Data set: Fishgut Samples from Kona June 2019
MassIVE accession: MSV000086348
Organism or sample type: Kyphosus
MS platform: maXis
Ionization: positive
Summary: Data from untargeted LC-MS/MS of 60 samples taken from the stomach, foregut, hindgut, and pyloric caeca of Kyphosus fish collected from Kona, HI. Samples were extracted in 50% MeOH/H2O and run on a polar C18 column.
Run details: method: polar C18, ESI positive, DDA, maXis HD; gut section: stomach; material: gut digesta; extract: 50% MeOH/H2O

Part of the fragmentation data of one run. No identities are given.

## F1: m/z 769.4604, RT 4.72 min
m/z,INTENSITY
141.103,104
169.098,567
170.101,46
185.129,57
244.109,202
245.187,241
282.182,374
283.184,97
357.191,58
412.198,63
413.276,999
414.282,233
415.284,48
497.290,59
525.283,126
610.372,54
638.370,123
769.458,241

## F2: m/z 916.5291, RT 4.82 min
m/z,INTENSITY
159.092,167
169.098,209
233.165,80
244.110,184
261.160,142
300.193,853
301.196,141
357.194,140
391.177,199
431.267,86
476.268,127
504.262,999
505.264,367
589.350,309
590.352,115
617.343,566
618.349,292
916.529,183

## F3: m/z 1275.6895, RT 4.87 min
m/z,INTENSITY
227.103,406
249.127,96
296.198,88
308.198,96
326.172,306
340.162,109
455.264,120
475.222,999
476.226,194
583.324,552
584.326,207
638.354,238
639.357,91
871.470,88
1032.607,222
1033.613,116
1057.539,331
1058.541,203

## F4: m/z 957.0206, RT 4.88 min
m/z,INTENSITY
199.109,346
217.135,301
226.121,422
227.102,999
235.145,281
245.129,304
249.127,365
263.139,276
308.198,273
326.170,554
340.163,810
365.219,434
453.248,295
455.266,274
475.222,732
583.325,895
584.325,350
638.349,556

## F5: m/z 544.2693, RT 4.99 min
m/z,INTENSITY
141.068,30
170.052,36
184.075,31
187.106,41
339.265,33
406.183,71
441.309,38
544.270,999

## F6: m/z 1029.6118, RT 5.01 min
m/z,INTENSITY
169.098,157
244.109,67
245.188,89
261.160,72
282.182,177
357.194,83
391.177,81
413.277,999
414.280,224
476.267,83
504.261,520
505.263,152
589.348,158
590.354,72
617.345,311
618.347,126
898.520,86
1029.613,243

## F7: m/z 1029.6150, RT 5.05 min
m/z,INTENSITY
159.095,58
169.098,161
245.187,74
282.183,181
357.192,80
391.179,103
413.276,999
414.278,197
447.241,66
476.267,55
504.259,454
505.265,151
572.313,55
589.350,199
617.346,317
618.343,86
898.531,103
1029.610,243

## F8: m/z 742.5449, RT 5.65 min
m/z,INTENSITY
84.082,43
130.087,999
131.090,47
137.133,22
149.133,30
742.546,440

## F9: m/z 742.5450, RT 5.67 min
m/z,INTENSITY
84.082,46
107.086,24
130.086,999
131.090,51
135.114,21
147.118,38
149.100,22
149.132,22
171.103,21
203.180,22
541.424,25
559.270,44
560.283,22
742.547,467

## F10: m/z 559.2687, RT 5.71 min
m/z,INTENSITY
86.097,11
142.939,151
160.949,13
165.077,11
184.075,38
557.247,10
559.267,999

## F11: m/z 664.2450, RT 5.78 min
m/z,INTENSITY
104.106,127
124.997,31
184.074,999
185.075,49
258.113,34
335.261,24
518.322,100
519.330,26
526.257,23
536.332,83
622.026,25
664.248,118

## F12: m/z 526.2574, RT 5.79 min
m/z,INTENSITY
184.074,240
524.242,31
526.258,999

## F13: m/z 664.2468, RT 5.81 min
m/z,INTENSITY
86.097,26
104.108,359
125.006,33
184.074,999
185.077,43
518.324,108
526.254,36
536.334,112
537.340,31
622.024,43
664.251,156

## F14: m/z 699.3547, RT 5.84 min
m/z,INTENSITY
526.257,22
537.303,91
538.305,18
697.337,26
699.356,999

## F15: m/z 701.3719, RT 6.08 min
m/z,INTENSITY
184.074,30
337.239,7
347.099,6
365.110,13
528.265,6
537.305,6
539.319,74
540.320,28
699.359,22
701.372,999

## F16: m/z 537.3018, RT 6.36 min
m/z,INTENSITY
104.108,73
117.067,10
133.100,22
146.982,34
175.148,15
184.072,39
211.153,11
285.221,14
337.276,19
441.332,19
483.247,100
537.304,999

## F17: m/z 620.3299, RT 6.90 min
m/z,INTENSITY
125.992,55
289.945,69
290.928,48
331.954,109
333.949,47
351.960,92
393.970,224
413.978,154
415.972,128
455.989,189
457.984,56
475.994,195
477.990,400
540.007,999
541.008,108
558.018,330
559.017,47
620.331,314

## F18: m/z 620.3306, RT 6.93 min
m/z,INTENSITY
269.937,47
289.944,64
331.955,105
351.961,93
353.957,43
371.968,40
393.972,216
395.971,41
413.978,130
415.974,124
455.988,181
457.980,45
475.994,207
477.989,360
540.006,999
541.008,116
558.017,329
620.331,168

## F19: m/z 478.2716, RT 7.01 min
m/z,INTENSITY
124.937,49
306.278,63
308.296,999
309.298,194
361.278,48
442.295,48
478.270,631

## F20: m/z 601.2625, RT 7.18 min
m/z,INTENSITY
270.986,50
543.272,165
544.279,47
558.007,34
601.262,999

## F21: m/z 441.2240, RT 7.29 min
m/z,INTENSITY
157.101,371
161.133,827
177.132,349
321.177,394
323.197,999
441.221,531

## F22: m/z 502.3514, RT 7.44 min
m/z,INTENSITY
293.194,22
313.275,33
321.180,62
339.193,20
381.203,76
414.330,18
441.220,35
442.233,18
442.329,221
443.335,73
460.340,128
461.347,43
462.349,17
502.352,999

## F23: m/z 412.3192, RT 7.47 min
m/z,INTENSITY
313.275,11
370.272,220
371.273,55
394.311,10
396.201,9
412.319,999

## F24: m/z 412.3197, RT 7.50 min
m/z,INTENSITY
355.224,27
370.271,188
371.279,35
395.313,13
412.320,999

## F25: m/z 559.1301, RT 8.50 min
m/z,INTENSITY
184.890,99
226.952,59
559.130,999

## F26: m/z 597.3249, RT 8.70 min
m/z,INTENSITY
257.027,93
331.065,47
341.308,227
342.310,47
381.295,88
509.306,179
510.312,84
537.302,73
555.319,156
597.323,999

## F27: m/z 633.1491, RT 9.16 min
m/z,INTENSITY
184.892,47
264.270,39
357.069,32
633.149,999

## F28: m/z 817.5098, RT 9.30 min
m/z,INTENSITY
184.074,999
185.078,72
230.994,26
253.272,20
264.268,64
284.816,30
353.264,97
354.268,24
579.279,65
580.290,21
591.493,407
592.500,168
593.512,40
817.515,95

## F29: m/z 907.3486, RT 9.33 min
m/z,INTENSITY
839.498,41
840.481,27
907.347,999

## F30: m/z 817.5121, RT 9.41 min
m/z,INTENSITY
125.003,27
184.074,999
185.077,44
230.994,31
249.008,23
253.276,39
264.269,166
284.813,34
353.268,136
354.272,23
579.283,97
580.288,22
591.499,641
592.500,297
593.500,73
616.602,62
636.627,28
817.511,156

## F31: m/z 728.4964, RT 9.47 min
m/z,INTENSITY
184.072,119
184.884,32
446.711,43
728.499,999

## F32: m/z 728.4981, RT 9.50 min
m/z,INTENSITY
184.074,248
353.656,47
728.496,999

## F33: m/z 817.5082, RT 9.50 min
m/z,INTENSITY
124.998,37
184.073,999
185.076,84
230.993,32
252.270,60
264.270,138
265.274,31
353.269,123
354.271,34
579.280,98
580.279,31
591.498,891
592.500,358
593.503,85
616.613,34
634.605,33
635.626,36
817.509,132

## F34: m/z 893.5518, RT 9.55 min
m/z,INTENSITY
538.236,27
539.243,999
540.245,290
541.249,51
583.235,34
614.247,28
615.257,179
616.264,102
839.488,32
893.556,358

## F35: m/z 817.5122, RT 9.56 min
m/z,INTENSITY
184.074,999
184.887,28
185.074,87
230.997,57
249.001,31
252.271,37
264.270,188
353.269,151
354.278,30
579.276,64
580.286,51
591.495,777
592.497,284
593.501,66
617.609,32
634.618,50
797.671,41
817.505,203

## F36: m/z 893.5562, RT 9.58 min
m/z,INTENSITY
539.242,999
540.246,442
541.251,82
583.241,21
614.248,28
615.256,235
616.258,97
893.554,350

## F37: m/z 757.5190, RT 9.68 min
m/z,INTENSITY
184.076,149
216.923,35
284.811,35
757.516,999

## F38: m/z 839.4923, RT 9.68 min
m/z,INTENSITY
184.073,69
264.271,30
270.988,25
342.774,34
583.249,198
584.252,38
644.636,26
836.661,186
837.481,37
837.658,63
839.493,999

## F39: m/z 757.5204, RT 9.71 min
m/z,INTENSITY
80.949,33
184.074,138
184.889,32
284.809,44
757.518,999

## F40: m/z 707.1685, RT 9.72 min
m/z,INTENSITY
184.074,34
285.011,25
299.061,23
355.070,19
357.073,24
707.167,999

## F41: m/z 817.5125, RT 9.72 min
m/z,INTENSITY
184.074,748
264.270,199
353.267,200
579.284,135
580.287,45
591.495,999
592.496,500
593.499,58
616.601,50
617.602,68
634.620,42
817.511,234

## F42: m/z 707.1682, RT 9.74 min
m/z,INTENSITY
184.076,93
358.074,32
705.383,34
707.168,999

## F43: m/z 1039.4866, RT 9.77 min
m/z,INTENSITY
533.258,154
534.254,29
592.265,93
593.274,264
594.279,138
595.289,21
871.575,999
872.579,588
873.580,166
874.590,55

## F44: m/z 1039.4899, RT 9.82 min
m/z,INTENSITY
284.814,23
533.256,174
534.258,48
592.268,81
593.274,272
594.276,106
595.284,32
871.574,999
872.575,578
873.581,218
874.582,63
894.556,24

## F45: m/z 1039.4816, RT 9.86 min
m/z,INTENSITY
533.257,130
534.255,39
592.263,81
593.279,286
594.279,102
871.573,999
872.492,21
872.579,588
873.577,198
874.592,20

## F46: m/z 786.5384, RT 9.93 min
m/z,INTENSITY
184.075,198
226.951,39
284.814,39
342.789,22
786.540,999

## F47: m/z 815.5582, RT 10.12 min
m/z,INTENSITY
184.072,202
216.923,63
218.921,41
226.952,42
579.281,71
591.496,409
592.498,142
812.464,33
813.469,45
815.559,999

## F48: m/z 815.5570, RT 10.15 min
m/z,INTENSITY
184.072,111
184.888,20
200.950,19
206.895,23
342.772,19
353.265,31
579.276,18
591.493,246
592.505,87
812.467,31
813.483,23
815.558,999

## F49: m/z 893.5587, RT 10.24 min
m/z,INTENSITY
538.233,27
539.241,999
540.243,391
541.242,69
583.223,26
614.251,33
615.258,277
616.261,62
617.269,20
839.502,20
893.557,326

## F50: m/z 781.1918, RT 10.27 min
m/z,INTENSITY
216.922,93
226.953,50
284.811,43
342.775,63
352.799,43
355.072,32
357.068,61
763.853,32
781.187,999

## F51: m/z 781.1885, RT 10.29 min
m/z,INTENSITY
80.950,63
206.896,66
216.923,131
342.776,66
781.190,999

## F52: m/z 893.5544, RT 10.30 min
m/z,INTENSITY
539.242,999
540.247,380
541.249,69
583.227,32
614.245,42
615.258,251
616.270,57
893.556,292

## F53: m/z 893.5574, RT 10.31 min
m/z,INTENSITY
538.241,29
539.243,999
540.247,380
541.245,85
583.231,38
614.249,36
615.255,200
616.257,94
893.554,238

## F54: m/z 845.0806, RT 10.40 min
m/z,INTENSITY
216.924,47
226.953,35
251.122,21
284.811,17
342.879,17
353.805,19
841.495,32
843.569,32
845.081,999

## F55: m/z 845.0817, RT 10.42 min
m/z,INTENSITY
206.897,14
216.922,36
226.949,23
841.496,15
843.514,16
843.573,32
845.082,999

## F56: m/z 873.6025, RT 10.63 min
m/z,INTENSITY
80.948,22
158.964,35
216.923,72
218.920,28
226.952,134
352.804,23
362.927,26
533.249,82
534.250,28
592.267,101
593.276,330
594.284,107
595.259,35
596.289,23
871.570,294
873.602,999

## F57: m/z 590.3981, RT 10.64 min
m/z,INTENSITY
90.978,117
148.934,55
158.965,252
175.035,47
200.953,51
216.922,216
218.921,118
226.952,146
252.878,58
284.810,47
587.547,733
588.237,54
588.552,294
590.402,999

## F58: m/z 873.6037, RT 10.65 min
m/z,INTENSITY
158.967,37
200.954,24
216.922,46
226.951,91
310.835,18
533.253,100
592.269,117
593.275,301
594.276,113
595.280,26
871.575,233
873.601,999

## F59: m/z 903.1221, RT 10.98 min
m/z,INTENSITY
158.963,61
216.921,49
226.952,423
294.938,42
362.930,150
430.913,37
553.218,87
629.240,58
903.124,999

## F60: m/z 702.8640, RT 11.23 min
m/z,INTENSITY
90.977,46
158.964,364
162.052,41
200.948,28
216.923,75
226.953,999
227.955,47
294.941,67
335.183,47
362.927,158
430.913,61

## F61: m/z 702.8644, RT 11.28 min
m/z,INTENSITY
90.976,156
158.965,318
176.069,41
200.955,38
216.920,39
226.952,999
227.956,60
228.957,30
294.939,85
362.928,85
430.916,39

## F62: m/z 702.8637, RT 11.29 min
m/z,INTENSITY
90.978,150
158.965,380
159.968,30
162.052,43
218.922,37
226.953,999
227.958,34
294.944,68
362.928,156
430.921,28
699.624,27

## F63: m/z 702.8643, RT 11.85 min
m/z,INTENSITY
90.977,77
158.964,283
226.952,999
227.957,51
294.939,63
296.009,21
362.929,127
430.916,46

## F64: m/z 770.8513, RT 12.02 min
m/z,INTENSITY
90.978,52
158.965,179
226.952,999
227.956,66
294.939,109
298.026,35
362.928,258
430.912,150
498.908,23

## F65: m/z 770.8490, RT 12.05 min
m/z,INTENSITY
90.976,46
158.965,275
176.070,24
200.953,27
226.952,999
227.957,69
294.939,96
298.024,38
362.927,253
430.914,128

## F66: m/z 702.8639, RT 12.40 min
m/z,INTENSITY
90.977,60
158.965,220
226.953,999
227.954,31
294.939,53
362.926,154
430.915,64

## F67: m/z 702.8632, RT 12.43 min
m/z,INTENSITY
90.977,58
158.964,224
226.952,999
227.956,41
294.940,56
362.927,169
430.914,85

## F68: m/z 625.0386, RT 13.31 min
m/z,INTENSITY
393.971,23
455.987,20
475.994,22
477.989,47
540.006,113
558.017,36
622.029,999
623.032,177

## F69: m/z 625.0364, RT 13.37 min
m/z,INTENSITY
393.971,25
455.988,25
475.995,25
477.989,46
540.006,117
558.017,40
622.029,999
623.032,185

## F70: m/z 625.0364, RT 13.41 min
m/z,INTENSITY
393.971,27
455.988,23
475.994,25
477.989,45
540.006,119
558.017,38
622.029,999
623.033,181

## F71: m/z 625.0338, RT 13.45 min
m/z,INTENSITY
393.972,25
455.988,24
475.995,26
477.989,49
540.006,124
558.017,39
622.029,999
623.032,182

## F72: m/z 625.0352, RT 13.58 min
m/z,INTENSITY
393.971,25
455.987,21
475.995,27
477.990,40
540.007,108
558.017,41
622.029,999
623.032,178

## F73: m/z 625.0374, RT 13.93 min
m/z,INTENSITY
393.971,23
455.987,22
475.994,26
477.990,44
540.006,110
558.016,39
622.029,999
623.032,178

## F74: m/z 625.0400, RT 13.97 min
m/z,INTENSITY
393.971,27
455.988,23
475.995,24
477.990,38
540.006,113
558.017,36
622.029,999
623.032,172
